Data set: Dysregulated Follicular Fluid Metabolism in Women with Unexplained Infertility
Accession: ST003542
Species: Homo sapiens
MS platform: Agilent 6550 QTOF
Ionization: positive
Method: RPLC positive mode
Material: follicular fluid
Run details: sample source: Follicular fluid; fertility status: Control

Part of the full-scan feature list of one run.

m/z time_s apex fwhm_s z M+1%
115.073 1248 5.2e2 11 - -
182.995 1248 5.0e2 15 - -
189.943 1248 3.9e2 22 - -
223.130 1248 3.4e2 38 - -
188.983 1249 4.3e2 16 - -
145.047 1250 1.2e3 124 - -
118.064 1250 6.4e2 63 - -
266.121 1250 4.5e2 10 - -
136.929 1250 4.1e2 6 - -
247.138 1250 3.7e2 14 - -
542.588 1250 3.3e2 6 - -
153.063 1251 6.2e2 11 - -
265.058 1251 5.5e2 67 - -
200.090 1251 5.4e2 55 - -
237.059 1251 5.2e2 41 - -
175.073 1251 3.8e2 17 - -
352.337 1251 3.6e2 15 - -
179.141 1251 3.5e2 21 - -
113.022 1252 7.8e2 29 - -
144.041 1252 6.6e2 21 - -
113.031 1252 4.9e2 6 - -
164.924 1252 4.9e2 49 - -
135.925 1252 3.9e2 15 - -
240.081 1252 3.9e2 5 - -
207.135 1252 3.8e2 31 - -
130.085 1253 8.5e2 24 - -
274.929 1253 5.6e2 57 - -
174.110 1253 5.5e2 55 - -
192.936 1253 5.3e2 41 - -
182.077 1253 4.6e2 22 - -
168.074 1253 4.0e2 18 - -
174.030 1253 3.7e2 21 - -
153.056 1254 7.7e2 20 - -
140.034 1254 5.7e2 46 - -
231.081 1254 5.2e2 9 - -
131.981 1254 4.9e2 13 - -
320.895 1254 3.9e2 14 - -
304.932 1254 3.7e2 15 - -
267.075 1254 3.6e2 15 - -
197.151 1254 3.3e2 17 - -
